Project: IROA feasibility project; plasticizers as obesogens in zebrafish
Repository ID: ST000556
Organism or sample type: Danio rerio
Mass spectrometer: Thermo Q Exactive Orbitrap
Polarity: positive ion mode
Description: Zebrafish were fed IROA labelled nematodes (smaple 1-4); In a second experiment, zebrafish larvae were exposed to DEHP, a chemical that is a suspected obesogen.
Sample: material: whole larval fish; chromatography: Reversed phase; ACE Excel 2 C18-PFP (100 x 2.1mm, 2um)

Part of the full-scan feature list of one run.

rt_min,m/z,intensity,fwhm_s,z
15.48,85.076,5.8e4,2,-
15.49,149.023,1.2e5,5,1
15.49,279.158,1.1e5,4,1
15.49,407.278,6.9e4,3,1
15.49,429.261,6.2e4,3,1
15.50,251.046,9.0e4,3,1
15.54,760.581,5.1e4,165,-
15.57,90.526,9.6e4,10,-
15.58,135.080,7.6e4,3,-
15.59,85.076,1.1e5,1,-
15.59,286.309,5.0e4,6,1
15.61,311.294,1.2e5,3,1
15.61,371.314,7.1e4,7,1
15.62,925.269,4.6e4,17,-
15.65,88.076,1.3e5,4,-
15.66,85.076,6.8e4,1,-
15.67,537.147,8.2e4,3,1
15.67,520.140,7.1e4,3,-
15.67,190.071,5.5e4,3,-
15.67,167.055,4.9e4,3,-
15.67,559.132,2.6e5,3,1
15.67,223.063,1.7e5,3,-
15.67,519.140,1.3e5,3,-
15.67,331.190,1.1e5,3,1
15.67,521.138,5.1e4,3,1
15.69,95.060,6.5e4,18,-
15.70,924.269,5.4e4,24,-
15.71,84.058,5.3e4,37,-
15.71,71.085,6.1e4,2,-
15.72,99.531,1.1e5,77,-
15.73,84.064,3.9e5,123,-
15.73,83.080,4.8e4,5,-
15.73,84.058,6.4e4,2,-
15.74,393.199,6.4e4,51,-
15.74,85.101,5.1e4,2,-
15.74,235.205,6.3e4,3,-
15.75,256.299,1.9e5,7,1
15.75,219.175,7.1e4,3,-
15.76,109.522,1.1e5,322,-
15.77,71.085,1.9e5,7,-
15.77,84.058,6.5e4,3,-
15.77,786.597,3.2e5,165,-
15.77,304.298,1.4e5,3,-
15.77,245.295,9.6e4,6,-
15.77,702.559,6.8e4,7,-
15.77,85.101,6.7e4,4,-
15.77,788.608,5.3e4,75,-
15.77,90.526,1.1e5,18,-
15.78,83.040,5.1e4,5,-
15.79,242.183,3.8e5,3,1
15.79,85.076,3.5e5,1,-
15.79,787.602,1.7e5,161,-
15.79,81.045,1.0e5,4,-
15.79,453.241,7.9e4,99,-
15.79,83.080,5.6e4,8,-
15.79,808.577,4.9e4,9,-
15.80,356.351,6.5e4,7,-
15.81,437.231,1.6e5,107,-
15.81,331.285,1.0e5,3,1
15.81,71.060,5.9e4,66,-
15.81,313.272,4.8e4,4,-
15.82,74.060,2.2e5,7,-
15.82,405.261,1.2e5,3,1
15.82,422.290,1.2e5,3,1
15.82,427.243,1.1e5,3,1
15.82,95.060,8.6e4,16,-
15.82,646.538,5.1e4,3,1
15.82,127.111,2.4e5,3,1
15.82,80.948,8.7e4,25,-
15.84,81.521,5.1e4,6,-
15.84,84.058,7.4e4,3,-
15.85,74.060,1.8e5,1,-
15.85,90.976,1.3e5,184,-
15.85,85.076,1.8e5,1,-
15.85,370.355,4.7e4,108,-
15.87,85.076,1.5e5,1,-
15.87,84.058,5.5e4,4,-
15.88,71.085,6.5e4,5,-
15.90,85.076,1.3e5,1,-
15.90,81.045,9.5e4,2,-
15.90,299.256,4.8e4,10,-
15.91,242.379,7.5e4,2,1
15.94,90.526,8.6e4,2,-
15.94,80.948,8.0e4,2,-
15.95,85.076,1.8e5,1,-
15.97,90.526,8.8e4,10,-
16.02,393.200,6.4e4,43,-
16.02,242.263,5.6e4,6,-
16.03,85.076,9.7e4,1,-
16.03,332.278,2.5e5,3,1
16.03,94.065,5.6e4,199,-
16.04,337.235,2.8e5,4,1
16.06,88.076,1.3e5,14,-
16.07,452.241,2.5e5,107,-
16.07,313.272,1.7e5,4,1
16.07,85.076,1.1e5,2,-
16.07,80.948,8.8e4,16,-
16.08,256.263,2.2e5,3,1
16.08,255.231,7.6e4,4,1
16.08,88.076,1.2e5,3,-
16.10,389.268,8.5e4,3,1
16.10,85.076,8.5e4,1,-
16.14,90.526,7.6e4,4,-
16.14,127.111,2.4e5,3,1
16.15,85.076,9.9e4,2,-
16.15,422.291,5.9e4,3,1
16.15,427.243,5.0e4,4,-
16.17,282.279,1.3e5,4,1
16.21,85.076,9.0e4,2,-
16.26,85.076,1.0e5,1,-
16.26,80.948,7.3e4,7,-
16.29,85.076,9.7e4,1,-
16.33,85.076,1.0e5,1,-
16.34,628.539,6.8e4,16,-
16.34,88.076,1.3e5,9,-
16.34,887.568,5.7e4,16,-
16.37,80.948,7.1e4,4,-
16.39,467.317,3.7e5,20,1
16.39,627.531,1.5e5,16,-
16.39,909.549,4.9e4,17,-
16.40,445.334,2.0e5,23,1
16.41,462.360,2.6e5,23,1
16.41,85.076,1.2e5,1,-
16.44,80.948,6.6e4,2,-
16.45,85.076,1.9e5,1,-
16.48,179.070,5.6e4,3,-
16.50,85.076,9.9e4,2,-
16.56,85.076,1.0e5,1,-
16.60,88.076,1.4e5,13,-
16.60,85.076,9.7e4,1,-
16.62,94.065,5.9e4,26,-
16.63,71.085,7.5e4,6,-
16.63,167.033,9.7e4,6,1
16.63,436.340,8.3e4,6,1
16.64,279.158,2.1e5,6,1
16.64,113.132,4.9e4,5,-
16.65,422.327,7.9e4,7,1
16.65,429.240,6.4e4,6,-
16.68,85.076,7.6e4,1,-
16.69,371.100,1.9e5,3,1
16.69,223.063,1.6e5,3,-
16.69,445.120,1.2e5,4,1
16.69,633.150,2.3e5,3,1
16.70,402.357,4.8e4,5,1
16.78,90.526,8.4e4,49,-
16.79,603.535,4.9e4,10,1
16.79,369.350,1.5e5,118,-
16.80,721.574,4.6e4,22,-
16.81,689.558,6.4e4,19,-
16.82,226.179,7.4e4,2,-
16.82,228.195,6.2e4,3,1
16.84,336.276,8.2e4,19,-
16.84,81.520,5.2e4,9,-
16.86,81.520,5.0e4,2,-
16.87,158.964,5.0e4,29,-
16.88,146.980,2.2e5,29,-
16.88,143.081,3.5e5,138,-
16.89,141.102,4.9e4,31,-
16.90,94.065,1.1e5,23,-
16.90,81.045,1.1e5,23,-
16.90,167.100,8.4e4,130,-
16.90,87.055,7.5e4,40,-
16.90,699.593,6.0e4,23,-
16.90,194.118,6.3e4,51,-
16.90,126.077,6.2e4,18,-
16.91,122.096,5.6e4,18,-
16.91,81.520,4.9e4,5,-
16.91,108.081,1.0e5,19,-
16.92,130.098,7.0e4,39,-
16.92,115.086,4.9e4,28,-
16.93,102.034,3.4e5,28,-
16.95,80.948,1.3e5,31,-
16.95,71.060,7.6e4,70,-
16.95,230.139,8.8e4,41,-
16.96,111.066,1.7e5,22,1
16.96,226.951,1.3e5,25,-
16.96,330.204,8.9e4,28,-
16.96,133.076,6.9e4,22,-
16.96,321.314,5.0e4,5,-
16.96,104.107,1.9e5,28,-
16.96,289.177,5.3e4,20,-
16.97,675.673,1.1e5,4,1
16.98,72.081,7.7e4,20,-
16.98,74.096,7.7e4,118,-
16.98,177.113,6.7e4,61,-
16.98,353.218,6.3e4,22,-
16.98,84.058,6.0e4,7,-
16.98,82.945,5.0e4,27,-
16.98,225.135,4.7e4,50,-
16.99,123.092,1.6e5,21,-
16.99,139.097,4.9e4,19,-
16.99,102.074,2.7e5,29,-
16.99,165.113,2.7e5,60,-
16.99,114.091,5.7e4,138,-
16.99,206.894,4.6e4,21,-
17.00,88.076,1.9e5,23,-
17.00,122.547,1.0e5,21,-
17.02,117.066,3.3e5,2,-
17.02,100.063,2.7e5,4,-
17.02,73.052,2.4e5,4,-
17.02,114.068,1.3e5,2,-
17.02,169.085,9.1e4,2,-
17.02,127.086,7.4e4,3,-
17.02,181.108,5.9e4,3,-
17.02,76.039,5.1e4,2,-
17.02,164.082,4.8e4,2,-
17.02,154.098,1.6e5,3,-
17.02,97.052,1.5e5,2,-
17.02,141.079,6.6e4,3,-
17.02,86.060,4.6e4,3,-
17.03,108.056,3.5e5,1,-
17.03,160.074,3.5e5,3,-
17.03,152.082,2.6e5,5,-
17.03,80.049,2.3e5,4,-
17.03,147.067,1.8e5,5,-
17.03,119.060,1.2e5,22,-
17.03,112.087,8.1e4,5,-
17.03,138.102,2.2e5,3,-
17.03,111.092,1.2e5,3,-
17.03,146.071,9.9e4,4,-
17.03,97.063,9.8e4,8,-
17.03,94.040,7.8e4,3,-
17.03,200.093,2.2e5,5,1
17.03,135.066,1.6e5,17,-
17.03,150.102,8.3e4,3,-
17.03,188.092,6.5e4,4,-
17.03,187.098,6.5e4,3,-
17.03,72.068,6.0e4,3,-
17.03,145.051,4.7e4,1,-
17.04,82.042,1.7e5,1,-
17.04,214.108,6.5e4,4,-
17.04,136.050,3.0e5,4,-
17.04,159.066,2.8e5,5,-
17.04,81.025,1.4e5,1,-
17.04,174.031,5.8e4,3,-
17.04,129.066,5.4e4,26,-
17.04,109.063,3.3e5,4,-
17.04,122.047,2.7e5,4,-
17.04,161.094,1.9e5,3,-
17.04,109.040,1.8e5,4,-
17.04,150.066,1.7e5,9,-
17.04,199.085,1.6e5,4,-
17.04,115.050,1.6e5,5,-
17.04,194.116,1.1e5,4,-
17.04,154.061,5.2e4,2,-
17.05,191.092,2.3e5,4,-
17.05,173.082,1.6e5,5,-
17.05,178.084,1.5e5,5,-
17.05,100.052,1.2e5,3,-
17.05,97.072,7.3e4,3,-
17.05,137.094,7.2e4,13,-
17.05,137.058,6.7e4,5,-
17.05,183.063,6.1e4,4,-
17.05,82.042,1.9e5,1,-
17.05,81.027,1.3e5,3,-
17.05,106.040,1.2e5,5,-
17.05,141.066,6.3e4,5,-
17.05,215.116,2.6e5,5,-
17.05,120.068,1.1e5,5,-
17.06,166.085,1.8e5,5,-
17.06,104.037,1.6e5,2,-
17.06,248.113,8.1e4,5,-
17.06,85.053,7.9e4,6,-
17.07,168.089,1.2e5,6,-
17.07,127.063,4.7e4,3,-
17.07,148.074,1.9e5,8,-
17.07,180.089,1.4e5,7,-
17.07,150.097,9.5e4,7,-
17.07,225.098,8.3e4,6,-
17.08,166.061,1.7e5,5,-
17.08,392.286,5.4e4,4,-
17.08,82.042,1.9e5,2,-
17.08,134.060,1.3e5,7,-
17.08,176.041,4.7e4,3,-
17.09,166.108,1.3e5,7,-
17.09,149.032,9.8e4,3,-
17.09,161.026,5.5e4,1,-
17.09,110.075,7.7e4,6,-
17.10,133.105,4.6e4,3,-
17.11,161.030,7.4e4,1,-
17.11,135.039,7.3e4,1,-
17.11,179.031,5.2e4,1,-
17.11,81.041,1.4e5,4,-
17.11,191.112,5.2e4,1,-
17.12,148.082,1.1e5,9,-
17.12,109.065,2.1e5,6,-
17.13,108.039,1.8e5,4,-
17.13,123.043,1.8e5,4,-
17.13,108.099,1.1e5,2,-
17.13,81.065,1.0e5,2,-
17.13,107.031,7.4e4,5,-
17.13,133.023,5.4e4,3,-
17.13,151.088,7.8e4,9,-
17.14,99.051,1.3e5,5,-
17.14,125.034,7.2e4,6,-
17.14,177.102,1.4e5,10,-
17.15,123.117,5.8e4,2,-
17.15,178.108,5.7e4,6,-
17.16,153.077,5.1e4,7,-
17.16,207.087,1.0e5,7,-
17.17,175.098,1.4e5,6,-
17.17,108.056,3.8e5,6,-
17.17,109.065,5.4e4,1,-
17.18,95.050,1.3e5,10,-
17.18,121.053,9.8e4,19,-
17.18,81.026,7.1e4,3,-
17.20,124.076,2.0e5,13,-
17.21,135.038,2.3e5,7,-
17.21,161.028,1.5e5,7,-
17.21,135.070,2.7e5,9,-
17.21,91.029,3.4e5,9,-
17.21,135.122,2.1e5,5,-
17.21,163.089,9.9e4,8,-
17.22,118.052,5.0e4,13,-
17.23,135.119,2.3e5,8,-
17.23,149.129,1.1e5,3,-
17.24,123.045,6.0e4,2,-
17.26,120.048,4.8e4,4,-
17.26,137.086,8.4e4,12,-
17.27,161.138,8.0e4,2,-
17.28,84.068,2.9e5,11,-
17.30,85.035,5.1e4,5,-
17.31,86.024,1.4e5,3,-
17.31,135.036,1.3e5,6,-
17.34,86.023,1.9e5,2,-
17.34,85.059,5.2e4,7,-
17.35,85.035,6.0e4,2,-
17.36,85.019,5.6e4,3,-
17.37,86.024,2.6e5,3,-
17.40,85.060,6.1e4,4,-
17.40,81.041,6.4e4,4,-
17.41,85.035,7.3e4,3,-
17.42,86.037,7.4e4,11,-
